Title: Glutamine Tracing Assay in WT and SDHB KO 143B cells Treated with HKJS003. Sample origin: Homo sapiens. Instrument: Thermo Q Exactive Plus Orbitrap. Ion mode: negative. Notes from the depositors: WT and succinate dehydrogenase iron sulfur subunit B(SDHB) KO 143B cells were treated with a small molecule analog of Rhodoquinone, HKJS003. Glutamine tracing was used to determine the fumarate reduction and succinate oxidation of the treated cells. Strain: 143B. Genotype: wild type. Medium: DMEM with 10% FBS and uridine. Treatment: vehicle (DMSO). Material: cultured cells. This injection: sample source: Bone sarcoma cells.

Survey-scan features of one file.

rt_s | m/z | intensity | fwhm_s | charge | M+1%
210 | 236.078 | 7.4e4 | 6 | - | -
210 | 232.120 | 7.3e4 | 4 | - | -
210 | 284.127 | 7.3e4 | 9 | - | -
210 | 123.038 | 7.3e4 | 6 | - | -
210 | 245.115 | 6.9e4 | 7 | - | -
212 | 226.552 | 1.4e5 | 23 | - | -
212 | 172.957 | 8.9e4 | 14 | - | -
212 | 111.008 | 7.1e4 | 22 | - | -
212 | 455.115 | 1.3e5 | 32 | - | -
213 | 143.915 | 9.9e4 | 16 | - | -
215 | 146.965 | 2.4e5 | 71 | - | -
215 | 376.134 | 1.1e5 | 40 | - | -
215 | 162.959 | 8.5e4 | 7 | - | -
216 | 180.989 | 8.9e4 | 12 | - | -
216 | 112.014 | 8.4e4 | 20 | - | -
217 | 220.084 | 1.4e5 | 7 | - | -
217 | 199.098 | 1.2e5 | 79 | - | -
217 | 103.029 | 9.9e4 | 12 | - | -
217 | 188.046 | 9.6e4 | 9 | - | -
217 | 139.075 | 9.0e4 | 14 | - | -
217 | 194.056 | 8.9e4 | 33 | - | -
217 | 120.032 | 7.5e4 | 10 | - | -
217 | 271.131 | 7.1e4 | 4 | - | -
219 | 211.073 | 3.7e5 | 56 | - | -
219 | 155.035 | 3.4e5 | 33 | - | -
219 | 172.051 | 2.0e5 | 52 | - | -
219 | 189.041 | 1.9e5 | 42 | - | -
219 | 160.070 | 1.5e5 | 22 | - | -
219 | 124.014 | 1.4e5 | 9 | - | -
219 | 174.041 | 1.3e5 | 23 | - | -
219 | 151.070 | 1.2e5 | 33 | - | -
219 | 164.065 | 1.2e5 | 12 | - | -
219 | 85.003 | 1.1e5 | 26 | - | -
219 | 164.057 | 1.1e5 | 9 | - | -
219 | 186.067 | 1.1e5 | 9 | - | -
219 | 122.054 | 1.0e5 | 14 | - | -
219 | 134.054 | 1.0e5 | 14 | - | -
219 | 137.054 | 9.7e4 | 58 | - | -
219 | 192.088 | 9.2e4 | 17 | - | -
219 | 136.039 | 8.1e4 | 22 | - | -
219 | 176.093 | 8.1e4 | 22 | - | -
219 | 195.052 | 7.8e4 | 7 | - | -
219 | 156.040 | 7.1e4 | 6 | - | -
219 | 160.087 | 6.9e4 | 20 | - | -
220 | 115.014 | 3.3e5 | 12 | - | -
220 | 104.024 | 3.1e5 | 17 | - | -
220 | 137.046 | 2.7e5 | 10 | - | -
220 | 76.987 | 2.4e5 | 9 | - | -
220 | 93.044 | 2.1e5 | 20 | - | -
220 | 123.066 | 1.0e5 | 38 | - | -
220 | 163.050 | 1.0e5 | 20 | - | -
220 | 99.008 | 9.6e4 | 35 | - | -
220 | 189.089 | 9.6e4 | 20 | - | -
220 | 182.056 | 9.1e4 | 7 | - | -
220 | 175.025 | 8.5e4 | 9 | - | -
220 | 108.027 | 8.1e4 | 6 | - | -
220 | 233.068 | 7.6e4 | 10 | - | -
220 | 148.070 | 7.3e4 | 10 | - | -
220 | 101.034 | 7.0e4 | 20 | - | -
220 | 163.025 | 6.9e4 | 9 | - | -
222 | 200.173 | 7.8e4 | 13 | - | -
223 | 117.019 | 3.3e5 | 4 | - | -
223 | 169.123 | 8.7e4 | 26 | - | -
223 | 248.997 | 8.0e4 | 13 | - | -
223 | 117.928 | 7.2e4 | 7 | - | -
225 | 106.036 | 1.5e5 | 14 | - | -
225 | 236.096 | 1.3e5 | 146 | - | -
225 | 129.018 | 9.1e4 | 10 | - | -
229 | 117.020 | 4.7e5 | 7 | - | -
229 | 217.084 | 1.2e5 | 30 | - | -
229 | 201.041 | 1.1e5 | 27 | - | -
229 | 170.072 | 1.1e5 | 9 | - | -
229 | 131.060 | 9.4e4 | 32 | - | -
229 | 163.069 | 9.0e4 | 17 | - | -
229 | 152.082 | 8.8e4 | 10 | - | -
229 | 199.081 | 8.2e4 | 19 | - | -
229 | 183.138 | 7.3e4 | 27 | - | -
229 | 122.054 | 7.3e4 | 12 | - | -
230 | 146.054 | 4.4e5 | 56 | - | -
230 | 100.998 | 2.8e5 | 9 | - | -
230 | 143.035 | 2.6e5 | 20 | - | -
230 | 109.003 | 2.2e5 | 7 | - | -
230 | 146.046 | 2.2e5 | 20 | - | -
230 | 187.073 | 1.8e5 | 69 | - | -
230 | 106.043 | 1.5e5 | 10 | - | -
230 | 226.109 | 1.4e5 | 6 | - | -
230 | 121.003 | 1.4e5 | 29 | - | -
230 | 215.068 | 1.3e5 | 19 | - | -
230 | 178.073 | 1.3e5 | 17 | - | -
230 | 164.057 | 1.2e5 | 6 | - | -
230 | 197.057 | 1.2e5 | 33 | - | -
230 | 138.055 | 1.1e5 | 14 | - | -
230 | 220.084 | 1.1e5 | 6 | - | -
230 | 124.059 | 1.1e5 | 79 | - | -
230 | 234.099 | 1.0e5 | 4 | - | -
230 | 173.117 | 1.0e5 | 14 | - | -
230 | 273.111 | 9.1e4 | 4 | - | -
230 | 111.008 | 8.7e4 | 23 | - | -
230 | 129.045 | 8.7e4 | 12 | - | -
230 | 175.098 | 8.1e4 | 13 | - | -
230 | 206.068 | 7.7e4 | 27 | - | -
230 | 148.070 | 7.6e4 | 6 | - | -
230 | 224.057 | 7.4e4 | 4 | - | -
230 | 139.061 | 7.0e4 | 9 | - | -
232 | 150.055 | 2.9e5 | 14 | - | -
232 | 191.082 | 1.6e5 | 19 | - | -
232 | 111.044 | 1.1e5 | 65 | - | -
232 | 215.057 | 1.1e5 | 23 | - | -
233 | 145.086 | 8.8e4 | 16 | - | -
233 | 159.102 | 7.2e4 | 7 | - | -
236 | 166.050 | 1.0e5 | 20 | - | -
236 | 116.079 | 1.0e5 | 26 | - | -
236 | 99.925 | 7.1e4 | 12 | - | -
238 | 97.028 | 7.7e4 | 33 | - | -
239 | 73.016 | 1.8e5 | 74 | - | -
239 | 84.019 | 1.5e5 | 6 | - | -
239 | 107.060 | 1.1e5 | 6 | - | -
239 | 155.070 | 1.1e5 | 59 | - | -
239 | 119.048 | 1.1e5 | 33 | - | -
239 | 80.010 | 1.1e5 | 23 | - | -
239 | 180.041 | 1.0e5 | 14 | - | -
239 | 134.054 | 1.0e5 | 20 | - | -
239 | 174.030 | 9.1e4 | 7 | - | -
239 | 168.077 | 9.0e4 | 6 | - | -
239 | 250.085 | 8.5e4 | 9 | - | -
239 | 123.038 | 8.3e4 | 12 | - | -
239 | 213.149 | 7.6e4 | 26 | - | -
239 | 102.018 | 7.1e4 | 13 | - | -
241 | 117.020 | 3.8e5 | 6 | - | -
241 | 252.088 | 1.6e5 | 20 | - | -
241 | 112.003 | 1.4e5 | 12 | - | -
241 | 187.081 | 1.4e5 | 12 | - | -
241 | 127.039 | 1.2e5 | 46 | - | -
241 | 132.029 | 1.1e5 | 13 | - | -
241 | 149.071 | 1.1e5 | 56 | - | -
241 | 178.073 | 1.0e5 | 23 | - | -
241 | 163.070 | 1.0e5 | 6 | - | -
241 | 152.082 | 9.8e4 | 6 | - | -
241 | 182.056 | 8.9e4 | 20 | - | -
241 | 199.081 | 8.8e4 | 12 | - | -
241 | 93.027 | 8.5e4 | 35 | - | -
241 | 211.134 | 8.3e4 | 26 | - | -
241 | 145.059 | 7.9e4 | 6 | - | -
241 | 120.032 | 7.8e4 | 9 | - | -
241 | 174.086 | 7.4e4 | 10 | - | -
241 | 221.068 | 7.2e4 | 6 | - | -
241 | 154.025 | 6.8e4 | 6 | - | -
242 | 129.018 | 8.9e4 | 13 | - | -
242 | 183.138 | 8.0e4 | 10 | - | -
246 | 159.030 | 4.9e5 | 40 | - | -
246 | 170.046 | 2.7e5 | 13 | - | -
246 | 242.105 | 2.6e5 | 4 | - | -
246 | 193.072 | 2.5e5 | 64 | - | -
246 | 224.094 | 2.4e5 | 10 | - | -
246 | 144.019 | 2.4e5 | 35 | - | -
246 | 218.068 | 2.3e5 | 35 | - | -
246 | 212.057 | 2.3e5 | 22 | - | -
246 | 232.084 | 2.2e5 | 3 | - | -
246 | 119.035 | 2.2e5 | 6 | - | -
246 | 240.089 | 2.1e5 | 3 | - | -
246 | 267.100 | 1.8e5 | 3 | - | -
246 | 257.116 | 1.8e5 | 10 | - | -
246 | 222.078 | 1.7e5 | 3 | - | -
246 | 253.085 | 1.7e5 | 4 | - | -
246 | 227.068 | 1.6e5 | 4 | - | -
246 | 282.111 | 1.6e5 | 3 | - | -
246 | 181.051 | 1.5e5 | 25 | - | -
246 | 170.072 | 1.4e5 | 12 | - | -
246 | 234.100 | 1.2e5 | 3 | - | -
246 | 231.100 | 1.2e5 | 4 | - | -
246 | 259.095 | 1.2e5 | 4 | - | -
246 | 241.121 | 1.1e5 | 6 | - | -
246 | 189.089 | 1.1e5 | 10 | - | -
246 | 188.082 | 1.1e5 | 12 | - | -
246 | 179.093 | 1.1e5 | 6 | - | -
246 | 294.111 | 1.1e5 | 14 | - | -
246 | 215.105 | 1.0e5 | 22 | - | -
246 | 245.115 | 1.0e5 | 4 | - | -
246 | 244.120 | 1.0e5 | 10 | - | -
246 | 257.079 | 1.0e5 | 6 | - | -
246 | 165.066 | 9.4e4 | 20 | - | -
246 | 192.033 | 9.4e4 | 13 | - | -
246 | 280.132 | 8.7e4 | 13 | - | -
246 | 283.131 | 8.3e4 | 4 | - | -
246 | 138.055 | 8.1e4 | 7 | - | -
246 | 132.029 | 7.7e4 | 6 | - | -
246 | 245.079 | 7.3e4 | 4 | - | -
246 | 263.105 | 7.3e4 | 9 | - | -
246 | 233.068 | 7.3e4 | 4 | - | -
246 | 279.112 | 7.0e4 | 4 | - | -
246 | 284.127 | 7.0e4 | 14 | - | -
246 | 147.075 | 6.9e4 | 7 | - | -
246 | 233.104 | 6.8e4 | 4 | - | -
249 | 113.023 | 1.2e5 | 59 | - | -
249 | 114.935 | 1.1e5 | 23 | - | -
251 | 200.173 | 6.9e4 | 7 | - | -
251 | 289.102 | 1.2e5 | 19 | - | -
252 | 106.044 | 1.2e5 | 6 | - | -
252 | 215.068 | 9.2e4 | 6 | - | -
252 | 83.032 | 8.4e4 | 12 | - | -
252 | 151.039 | 8.2e4 | 13 | - | -
252 | 186.067 | 7.3e4 | 6 | - | -
254 | 117.019 | 3.9e5 | 6 | - | -
254 | 85.003 | 1.6e5 | 6 | - | -
254 | 73.016 | 1.4e5 | 9 | - | -
254 | 187.081 | 1.2e5 | 16 | - | -
254 | 212.057 | 1.2e5 | 6 | - | -
254 | 121.003 | 1.1e5 | 7 | - | -
254 | 140.034 | 1.0e5 | 77 | - | -
254 | 211.134 | 9.0e4 | 13 | - | -
254 | 179.093 | 9.0e4 | 9 | - | -
254 | 80.010 | 8.9e4 | 13 | - | -
254 | 164.065 | 8.9e4 | 6 | - | -
254 | 145.086 | 8.7e4 | 14 | - | -
254 | 93.045 | 8.7e4 | 6 | - | -
254 | 167.045 | 8.2e4 | 10 | - | -
255 | 103.039 | 2.2e5 | 27 | - | -
255 | 85.998 | 7.5e4 | 10 | - | -
255 | 183.138 | 7.1e4 | 13 | - | -
256 | 173.118 | 8.8e4 | 19 | - | -
256 | 240.871 | 7.8e4 | 20 | - | -
256 | 159.102 | 7.0e4 | 13 | - | -
258 | 169.123 | 7.5e4 | 13 | - | -
259 | 99.008 | 8.2e4 | 13 | - | -
259 | 130.050 | 8.1e4 | 13 | - | -
261 | 100.998 | 3.3e5 | 7 | - | -
261 | 182.963 | 1.0e5 | 32 | - | -
262 | 115.014 | 4.3e5 | 13 | - | -
262 | 204.089 | 3.7e5 | 17 | - | -
262 | 104.024 | 3.5e5 | 23 | - | -
262 | 239.105 | 3.2e5 | 9 | - | -
262 | 76.987 | 3.1e5 | 13 | - | -
262 | 230.105 | 3.0e5 | 9 | - | -
262 | 143.035 | 2.9e5 | 10 | - | -
262 | 118.004 | 2.6e5 | 10 | - | -
262 | 97.003 | 2.5e5 | 12 | - | -
262 | 109.003 | 2.4e5 | 6 | - | -
262 | 132.039 | 2.4e5 | 10 | - | -
262 | 106.035 | 2.3e5 | 6 | - | -
262 | 123.030 | 2.2e5 | 12 | - | -
262 | 92.032 | 2.1e5 | 12 | - | -
262 | 144.019 | 1.9e5 | 7 | - | -
262 | 217.073 | 1.9e5 | 9 | - | -
262 | 187.073 | 1.8e5 | 9 | - | -
262 | 146.046 | 1.8e5 | 7 | - | -
262 | 220.084 | 1.3e5 | 7 | - | -
262 | 214.109 | 1.3e5 | 7 | - | -
262 | 215.068 | 1.3e5 | 9 | - | -
262 | 119.048 | 1.2e5 | 10 | - | -
262 | 176.065 | 1.1e5 | 13 | - | -
262 | 164.065 | 1.1e5 | 9 | - | -
262 | 180.041 | 1.1e5 | 16 | - | -
262 | 192.077 | 1.1e5 | 10 | - | -
262 | 240.090 | 1.0e5 | 6 | - | -
262 | 231.089 | 1.0e5 | 7 | - | -
262 | 175.025 | 9.8e4 | 7 | - | -
262 | 189.089 | 9.7e4 | 7 | - | -
262 | 148.070 | 9.7e4 | 7 | - | -
262 | 171.030 | 9.6e4 | 7 | - | -
262 | 206.068 | 9.2e4 | 16 | - | -
262 | 190.081 | 9.1e4 | 6 | - | -
262 | 280.095 | 9.1e4 | 7 | - | -
262 | 250.085 | 9.0e4 | 4 | - | -
262 | 188.082 | 8.9e4 | 7 | - | -
262 | 107.060 | 8.9e4 | 13 | - | -
262 | 217.109 | 8.8e4 | 7 | - | -
262 | 283.095 | 8.3e4 | 4 | - | -
262 | 273.111 | 7.7e4 | 7 | - | -
262 | 163.070 | 7.5e4 | 7 | - | -
262 | 176.093 | 7.5e4 | 10 | - | -
262 | 224.057 | 7.2e4 | 4 | - | -
262 | 228.053 | 7.0e4 | 7 | - | -
262 | 143.046 | 6.8e4 | 6 | - | -
262 | 271.132 | 6.8e4 | 10 | - | -
264 | 277.018 | 2.7e5 | 7 | 1 | 18
264 | 182.047 | 2.6e5 | 10 | - | -
264 | 110.975 | 1.8e5 | 20 | - | -
264 | 212.057 | 1.7e5 | 7 | - | -
264 | 195.067 | 1.3e5 | 7 | - | -
264 | 197.058 | 1.1e5 | 9 | - | -
264 | 186.041 | 1.1e5 | 9 | - | -
264 | 170.072 | 1.1e5 | 9 | - | -
264 | 215.057 | 1.0e5 | 6 | - | -
264 | 122.054 | 9.9e4 | 30 | - | -
264 | 165.066 | 7.7e4 | 7 | - | -
264 | 226.093 | 7.2e4 | 10 | - | -
264 | 221.068 | 6.9e4 | 9 | - | -
265 | 121.029 | 5.0e5 | 19 | - | -
265 | 116.079 | 1.2e5 | 10 | - | -
265 | 221.104 | 1.1e5 | 20 | - | -
265 | 131.060 | 1.1e5 | 12 | - | -
265 | 169.123 | 1.0e5 | 12 | - | -
265 | 136.039 | 1.0e5 | 20 | - | -
265 | 262.095 | 6.8e4 | 4 | - | -
267 | 112.014 | 7.5e4 | 7 | - | -
267 | 211.133 | 7.3e4 | 12 | - | -
268 | 144.029 | 9.4e4 | 13 | - | -
268 | 544.296 | 8.8e4 | 22 | - | -
268 | 213.149 | 8.0e4 | 12 | - | -
268 | 244.100 | 7.4e4 | 14 | - | -
268 | 392.069 | 7.1e4 | 22 | - | -
269 | 240.085 | 4.6e5 | 19 | 1 | 9
269 | 146.081 | 3.0e5 | 17 | - | -
269 | 318.029 | 1.5e5 | 20 | 1 | 12
269 | 168.066 | 1.4e5 | 20 | - | -
269 | 530.280 | 1.1e5 | 20 | - | -
269 | 102.055 | 1.0e5 | 23 | - | -
269 | 207.012 | 8.8e4 | 9 | - | -
269 | 153.091 | 8.4e4 | 7 | - | -
269 | 145.086 | 8.2e4 | 12 | - | -
269 | 143.915 | 7.0e4 | 7 | - | -
271 | 437.215 | 5.1e5 | 14 | 1 | 18
271 | 102.018 | 7.4e4 | 7 | - | -
271 | 321.081 | 6.9e4 | 20 | - | -
272 | 322.077 | 2.8e5 | 23 | - | -
272 | 174.041 | 1.3e5 | 4 | - | -
272 | 282.103 | 9.0e4 | 19 | - | -
272 | 99.008 | 7.8e4 | 9 | - | -
272 | 445.200 | 7.7e4 | 14 | - | -
272 | 114.935 | 7.3e4 | 12 | - | -
274 | 459.197 | 1.5e5 | 14 | - | -
274 | 133.065 | 7.7e4 | 9 | - | -
274 | 135.011 | 7.5e4 | 9 | - | -
274 | 400.055 | 7.2e4 | 22 | 1 | 17
274 | 229.134 | 1.2e5 | 24 | - | -
275 | 303.081 | 1.9e5 | 20 | - | -
277 | 88.039 | 5.0e5 | 37 | - | -
277 | 267.100 | 1.8e5 | 11 | - | -
277 | 268.096 | 1.3e5 | 9 | - | -
277 | 219.101 | 1.1e5 | 22 | - | -
277 | 245.116 | 1.1e5 | 6 | - | -
277 | 254.080 | 9.4e4 | 12 | - | -
277 | 226.093 | 7.2e4 | 7 | - | -
277 | 283.095 | 6.8e4 | 4 | - | -
278 | 155.035 | 5.0e5 | 9 | - | -
278 | 237.089 | 4.9e5 | 9 | - | -
278 | 158.071 | 4.8e5 | 9 | - | -
278 | 203.093 | 4.7e5 | 9 | - | -
278 | 200.057 | 4.5e5 | 37 | - | -
278 | 211.073 | 4.4e5 | 9 | - | -
278 | 204.089 | 4.3e5 | 9 | - | -
278 | 159.030 | 4.2e5 | 9 | - | -
278 | 169.051 | 4.1e5 | 9 | - | -
278 | 182.047 | 3.8e5 | 7 | - | -
278 | 142.040 | 3.6e5 | 9 | - | -
278 | 242.105 | 3.6e5 | 5 | - | -
278 | 82.953 | 3.5e5 | 16 | - | -
278 | 199.062 | 3.4e5 | 9 | - | -
278 | 176.046 | 3.4e5 | 10 | - | -
278 | 188.093 | 3.3e5 | 7 | - | -
278 | 251.105 | 3.3e5 | 4 | - | -
278 | 223.073 | 3.2e5 | 4 | - | -
278 | 170.046 | 3.1e5 | 9 | - | -
278 | 135.019 | 3.1e5 | 10 | - | -
278 | 172.051 | 2.7e5 | 9 | - | -
278 | 217.073 | 2.7e5 | 7 | - | -
278 | 203.057 | 2.7e5 | 9 | - | -
278 | 197.083 | 2.6e5 | 9 | - | -
278 | 252.100 | 2.6e5 | 7 | - | -
278 | 190.062 | 2.4e5 | 7 | - | -
278 | 213.078 | 2.4e5 | 10 | - | -
278 | 115.029 | 2.3e5 | 10 | - | -
278 | 257.116 | 2.3e5 | 5 | - | -
278 | 108.032 | 2.3e5 | 10 | - | -
278 | 222.078 | 2.3e5 | 4 | - | -
278 | 189.041 | 2.2e5 | 9 | - | -
278 | 278.116 | 2.1e5 | 5 | - | -
278 | 197.058 | 2.1e5 | 6 | - | -
278 | 226.110 | 2.0e5 | 4 | - | -
278 | 199.098 | 2.0e5 | 7 | - | -
278 | 108.044 | 1.8e5 | 273 | - | -
278 | 84.950 | 1.8e5 | 14 | - | -
278 | 215.057 | 1.8e5 | 7 | - | -
278 | 238.085 | 1.6e5 | 5 | - | -
278 | 123.066 | 1.6e5 | 7 | - | -
278 | 141.020 | 1.6e5 | 6 | - | -
278 | 258.100 | 1.5e5 | 5 | - | -
278 | 174.030 | 1.5e5 | 6 | - | -
278 | 239.069 | 1.5e5 | 5 | - | -
278 | 148.070 | 1.5e5 | 7 | - | -
278 | 253.121 | 1.5e5 | 5 | - | -
278 | 188.082 | 1.5e5 | 6 | - | -
278 | 192.077 | 1.5e5 | 9 | - | -
278 | 156.031 | 1.4e5 | 7 | - | -
278 | 256.085 | 1.4e5 | 164 | - | -
278 | 228.127 | 1.3e5 | 26 | - | -
278 | 206.068 | 1.3e5 | 7 | - | -
278 | 284.127 | 1.3e5 | 4 | - | -
278 | 129.045 | 1.3e5 | 7 | - | -
278 | 250.085 | 1.3e5 | 4 | - | -
278 | 238.074 | 1.3e5 | 5 | - | -
278 | 276.101 | 1.3e5 | 6 | - | -
278 | 280.095 | 1.2e5 | 5 | - | -
278 | 308.127 | 1.2e5 | 4 | - | -
278 | 216.052 | 1.2e5 | 9 | - | -
278 | 259.095 | 1.2e5 | 10 | - | -
278 | 113.023 | 1.2e5 | 10 | - | -
278 | 151.070 | 1.2e5 | 10 | - | -
278 | 273.111 | 1.2e5 | 5 | - | -
278 | 163.050 | 1.1e5 | 20 | - | -
